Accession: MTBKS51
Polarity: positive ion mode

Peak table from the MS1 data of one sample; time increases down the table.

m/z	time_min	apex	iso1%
790.559	13.72	7.0e1	49
141.958	13.72	3.5e1	-
438.377	13.74	5.5e1	-
223.988	13.75	7.2e1	-
454.363	13.75	3.7e1	-
149.954	13.77	4.6e1	-
165.991	13.77	3.4e1	-
113.964	13.78	3.4e1	-
186.978	13.78	8.6e1	-
572.433	13.79	4.4e1	-
158.963	13.79	4.3e1	-
452.394	13.79	4.3e1	-
498.386	13.79	4.0e1	-
394.336	13.79	3.4e1	-
528.401	13.81	6.3e1	-
834.591	13.82	5.7e1	-
182.964	13.83	8.9e1	-
484.380	13.83	7.1e1	-
141.986	13.83	6.0e1	-
424.374	13.83	5.5e1	-
454.372	13.85	5.1e1	-
513.439	13.85	3.8e1	-
422.357	13.87	4.1e1	-
716.523	13.87	3.2e1	-
410.350	13.88	6.8e1	-
702.514	13.89	1.1e2	49
659.491	13.89	5.8e1	-
571.450	13.89	3.4e1	-
380.317	13.89	3.2e1	-
394.345	13.89	4.3e1	-
380.326	13.89	3.2e1	-
440.353	13.90	5.8e1	-
113.965	13.90	3.3e1	-
526.421	13.91	8.9e1	-
790.562	13.91	7.8e1	49
512.400	13.92	5.6e1	-
149.954	13.92	4.0e1	-
423.332	13.93	3.3e1	-
659.500	13.94	4.9e1	-
408.354	13.94	4.7e1	-
746.540	13.95	9.7e1	-
482.396	13.95	8.7e1	-
410.346	13.95	6.8e1	-
165.987	13.95	4.2e1	-
464.113	13.95	3.2e1	-
182.964	13.96	1.1e2	-
527.418	13.96	5.0e1	-
158.967	13.97	3.7e1	-
463.120	13.98	6.6e1	-
540.429	13.98	4.3e1	-
462.396	13.98	3.6e1	-
445.111	13.99	9.6e1	-
446.120	13.99	5.1e1	-
380.320	13.99	3.3e1	-
498.391	14.00	4.2e1	-
747.541	14.01	4.5e1	-
223.065	14.01	3.9e1	-
552.522	14.01	3.2e1	-
297.079	14.02	6.2e1	-
158.004	14.02	3.4e1	-
707.460	14.02	3.3e1	-
223.989	14.03	7.1e1	-
556.427	14.03	4.9e1	-
154.974	14.03	3.9e1	-
468.382	14.04	4.8e1	-
672.512	14.04	3.9e1	-
716.526	14.04	3.7e1	-
448.381	14.04	3.5e1	-
790.553	14.05	6.0e1	-
616.462	14.05	4.2e1	-
439.384	14.05	3.5e1	-
454.354	14.06	3.9e1	-
702.516	14.07	1.1e2	-
615.471	14.07	5.9e1	-
466.423	14.07	4.1e1	-
476.410	14.07	3.8e1	-
464.122	14.07	3.3e1	-
371.097	14.08	7.0e1	-
468.370	14.09	4.8e1	-
550.509	14.09	3.9e1	51
672.497	14.09	3.7e1	-
412.378	14.09	3.4e1	-
600.462	14.09	3.3e1	-
658.492	14.10	1.4e2	-
186.979	14.10	7.6e1	-
446.111	14.10	4.7e1	-
422.359	14.10	4.3e1	-
542.423	14.10	3.7e1	-
628.486	14.10	4.1e1	-
223.061	14.10	3.8e1	-
426.399	14.10	3.6e1	-
443.324	14.10	3.5e1	-
542.412	14.11	3.7e1	-
440.417	14.12	3.9e1	-
538.510	14.12	3.3e1	-
526.417	14.13	1.3e2	35
141.983	14.13	7.6e1	-
145.954	14.13	3.5e1	-
570.444	14.14	1.4e2	-
659.497	14.14	5.4e1	-
223.065	14.14	4.4e1	-
615.471	14.16	5.3e1	-
394.340	14.16	3.6e1	-
538.523	14.16	3.3e1	-
571.447	14.16	5.7e1	-
297.083	14.17	5.4e1	-
436.379	14.17	4.8e1	-
524.495	14.17	3.5e1	-
576.524	14.18	4.1e1	-
478.427	14.18	3.9e1	-
482.398	14.19	1.1e2	-
423.343	14.19	3.4e1	-
526.420	14.20	1.4e2	32
529.417	14.20	3.4e1	-
548.499	14.20	3.2e1	-
434.367	14.21	3.2e1	-
454.364	14.21	6.3e1	-
678.234	14.21	3.5e1	-
380.325	14.21	3.2e1	-
396.334	14.22	6.2e1	-
335.275	14.22	3.9e1	-
520.473	14.23	3.5e1	-
592.564	14.23	3.2e1	-
572.441	14.24	6.4e1	-
542.422	14.24	3.7e1	-
594.576	14.24	3.3e1	-
661.207	14.25	8.6e1	-
424.373	14.25	6.8e1	-
512.399	14.25	4.6e1	-
584.458	14.25	4.2e1	-
464.417	14.26	6.4e1	-
426.397	14.26	5.0e1	-
437.373	14.27	4.0e1	-
528.405	14.27	7.6e1	52
408.357	14.27	7.0e1	-
401.282	14.27	3.3e1	-
438.385	14.28	1.2e2	35
487.357	14.28	4.1e1	-
628.487	14.28	3.2e1	-
443.325	14.29	4.3e1	-
540.425	14.30	5.2e1	-
450.400	14.31	6.2e1	-
476.409	14.31	5.3e1	-
550.513	14.31	4.3e1	-
520.465	14.31	3.4e1	-
746.538	14.32	6.3e1	57
550.525	14.32	4.3e1	-
576.531	14.32	3.6e1	-
498.393	14.32	5.8e1	-
571.451	14.32	5.2e1	-
284.909	14.32	4.7e1	-
448.381	14.32	4.1e1	-
562.518	14.32	3.5e1	-
243.883	14.33	5.8e1	-
439.394	14.33	4.5e1	-
465.397	14.34	5.8e1	-
564.537	14.34	3.9e1	-
377.319	14.34	3.9e1	-
522.474	14.34	3.7e1	-
379.296	14.34	3.7e1	-
421.339	14.34	3.6e1	-
536.503	14.35	4.0e1	-
145.958	14.35	3.8e1	-
485.371	14.35	3.3e1	-
143.962	14.36	8.2e1	-
572.431	14.36	4.9e1	-
149.955	14.36	4.1e1	-
479.419	14.36	3.3e1	-
450.394	14.37	7.0e1	-
527.422	14.37	4.7e1	-
578.540	14.37	4.6e1	-
468.370	14.37	4.5e1	-
467.426	14.37	3.7e1	-
518.445	14.37	3.2e1	-
462.393	14.38	5.6e1	-
149.024	14.38	3.8e1	-
484.376	14.38	8.8e1	-
424.365	14.38	7.3e1	-
453.403	14.38	5.5e1	-
520.476	14.38	5.1e1	-
504.438	14.38	3.9e1	-
380.322	14.38	3.9e1	-
502.432	14.38	3.3e1	-
396.327	14.39	5.2e1	-
556.427	14.39	4.1e1	-
655.252	14.39	3.6e1	-
566.544	14.40	4.2e1	-
186.976	14.41	8.0e1	-
572.441	14.41	7.2e1	-
477.415	14.41	3.2e1	-
584.464	14.42	4.7e1	-
580.568	14.42	3.6e1	-
571.449	14.43	4.9e1	-
335.271	14.43	4.7e1	-
408.352	14.43	6.9e1	-
534.482	14.43	4.5e1	-
502.423	14.43	3.8e1	-
463.398	14.43	3.4e1	-
284.906	14.44	4.8e1	-
451.396	14.44	4.2e1	-
474.396	14.44	3.6e1	-
530.454	14.44	3.5e1	-
434.366	14.44	3.2e1	-
548.498	14.45	5.0e1	54
562.521	14.45	4.9e1	-
716.532	14.46	4.0e1	-
528.412	14.47	8.6e1	-
540.439	14.47	5.2e1	-
590.555	14.47	4.0e1	-
620.582	14.47	3.3e1	-
533.462	14.47	3.2e1	-
532.471	14.48	5.3e1	-
422.362	14.48	5.2e1	-
518.461	14.48	4.7e1	-
479.426	14.48	4.5e1	-
508.475	14.48	4.3e1	-
442.425	14.48	3.6e1	-
546.477	14.48	3.3e1	-
526.418	14.49	1.2e2	-
576.527	14.49	4.6e1	-
524.499	14.49	4.2e1	-
485.370	14.49	3.6e1	-
470.449	14.49	3.3e1	-
245.883	14.49	3.2e1	-
452.401	14.49	1.3e2	-
614.474	14.49	1.1e2	-
143.959	14.49	8.0e1	-
655.259	14.49	3.5e1	-
421.343	14.50	3.7e1	-
380.323	14.50	3.7e1	-
145.955	14.50	3.5e1	-
530.448	14.50	3.2e1	-
396.334	14.51	4.6e1	-
487.365	14.51	3.7e1	-
450.400	14.52	7.7e1	-
540.428	14.52	5.9e1	-
426.400	14.52	5.6e1	-
394.342	14.52	5.3e1	-
377.323	14.52	3.9e1	-
608.594	14.52	3.4e1	-
464.410	14.53	1.0e2	-
564.528	14.53	5.8e1	-
538.524	14.53	5.2e1	-
505.448	14.53	3.4e1	-
604.560	14.53	3.4e1	-
790.569	14.53	3.3e1	-
484.369	14.54	8.8e1	-
140.995	14.54	6.6e1	-
572.440	14.54	6.2e1	-
462.398	14.54	6.1e1	-
366.316	14.54	5.2e1	-
144.983	14.54	3.6e1	-
568.550	14.55	3.9e1	-
243.881	14.56	7.2e1	-
165.990	14.56	3.6e1	-
412.379	14.56	3.6e1	-
256.262	14.57	7.9e1	23
494.456	14.57	6.3e1	-
479.422	14.57	4.9e1	-
592.565	14.57	3.9e1	-
452.406	14.58	1.4e2	-
480.446	14.58	1.0e2	-
186.980	14.58	8.8e1	-
410.349	14.58	8.3e1	-
542.420	14.58	5.1e1	-
560.497	14.58	4.1e1	-
540.532	14.58	3.9e1	-
448.382	14.58	3.9e1	-
149.952	14.58	3.4e1	-
467.426	14.59	6.6e1	-
498.391	14.59	6.6e1	-
428.408	14.59	4.7e1	-
530.456	14.59	4.5e1	-
443.333	14.59	4.1e1	-
634.613	14.59	3.8e1	-
672.505	14.59	3.8e1	-
620.593	14.59	3.6e1	-
445.315	14.59	3.2e1	-
524.498	14.60	5.7e1	-
512.409	14.60	5.5e1	-
632.583	14.60	3.4e1	-
142.992	14.60	3.4e1	-
367.184	14.60	3.3e1	-
486.393	14.60	3.2e1	-
552.533	14.60	6.1e1	-
604.564	14.60	4.7e1	-
493.440	14.60	4.6e1	-
491.429	14.60	4.4e1	-
529.420	14.60	4.4e1	-
141.959	14.60	4.1e1	-
502.418	14.61	5.8e1	-
426.393	14.61	5.6e1	-
554.556	14.62	4.9e1	-
600.463	14.63	4.9e1	-
608.594	14.63	4.5e1	-
423.333	14.63	4.2e1	-
460.377	14.63	3.8e1	-
639.263	14.63	3.6e1	-
182.962	14.64	1.1e2	-
143.962	14.64	8.6e1	-
510.491	14.64	5.3e1	-
580.554	14.64	5.2e1	-
467.434	14.64	4.8e1	-
379.300	14.64	3.6e1	-
523.485	14.64	3.4e1	-
490.423	14.65	8.7e1	-
520.473	14.65	6.5e1	-
454.355	14.65	5.8e1	-
532.470	14.65	5.1e1	-
530.444	14.65	5.0e1	-
463.397	14.65	3.9e1	-
441.413	14.65	3.7e1	-
703.520	14.65	3.4e1	-
508.471	14.65	6.8e1	-
592.556	14.65	5.8e1	-
574.516	14.65	5.1e1	-
468.363	14.65	3.8e1	-
634.599	14.65	3.3e1	-
538.515	14.66	6.2e1	-
618.581	14.66	5.1e1	-
593.564	14.66	3.9e1	-
424.369	14.67	7.3e1	-
498.385	14.67	6.7e1	-
115.965	14.67	5.2e1	-
496.470	14.68	7.0e1	-
516.444	14.68	5.6e1	-
396.331	14.68	5.4e1	-
615.479	14.68	5.0e1	-
500.414	14.68	4.6e1	-
514.422	14.68	3.8e1	-
476.413	14.69	7.7e1	-
141.961	14.69	4.5e1	-
529.423	14.69	4.0e1	-
632.596	14.69	3.6e1	-
401.274	14.69	3.3e1	-
507.461	14.70	4.7e1	-
606.582	14.70	4.4e1	54
616.450	14.70	4.0e1	-
582.579	14.70	3.3e1	-
468.441	14.71	1.0e2	-
637.284	14.71	9.2e1	-
524.505	14.71	6.0e1	-
576.527	14.71	5.6e1	-
411.355	14.71	4.1e1	-
535.492	14.71	3.5e1	-
453.416	14.71	6.6e1	-
512.406	14.71	6.3e1	-
659.496	14.71	4.0e1	-
519.455	14.71	3.9e1	-
558.479	14.71	3.9e1	-
497.472	14.71	3.5e1	-
528.409	14.72	1.1e2	-
256.260	14.72	8.7e1	-
518.458	14.72	7.8e1	-
628.508	14.72	6.6e1	-
534.482	14.72	6.6e1	-
562.519	14.72	6.3e1	-
481.447	14.72	5.6e1	-
580.562	14.72	5.2e1	-
495.461	14.72	5.0e1	-
517.435	14.72	3.4e1	-
484.376	14.73	1.0e2	40
566.541	14.73	7.1e1	-
554.442	14.73	3.7e1	-
241.882	14.73	3.6e1	-
501.401	14.73	3.2e1	-
578.546	14.74	7.2e1	-
479.424	14.75	6.3e1	-
436.384	14.75	5.0e1	-
608.596	14.75	4.8e1	-
508.466	14.76	8.4e1	-
186.982	14.76	7.5e1	-
576.533	14.76	5.7e1	-
592.568	14.76	5.6e1	-
561.505	14.76	3.4e1	-
648.610	14.76	3.6e1	-
398.364	14.76	3.2e1	-
510.484	14.77	7.1e1	-
445.317	14.77	4.7e1	-
412.379	14.77	3.4e1	-
484.371	14.78	9.7e1	-
565.526	14.78	4.0e1	-
628.465	14.78	3.5e1	-
539.526	14.78	3.3e1	-
454.424	14.79	1.2e2	-
488.413	14.79	6.7e1	-
588.527	14.79	6.5e1	38
604.559	14.79	6.2e1	-
284.909	14.79	5.8e1	-
646.589	14.79	4.3e1	-
529.409	14.79	4.2e1	-
245.881	14.79	4.1e1	-
525.503	14.79	3.6e1	-
434.361	14.79	3.6e1	-
716.529	14.79	3.2e1	-
502.422	14.80	6.9e1	-
584.472	14.80	6.8e1	-
394.334	14.80	4.6e1	-
490.428	14.81	1.1e2	-
450.401	14.81	7.7e1	-
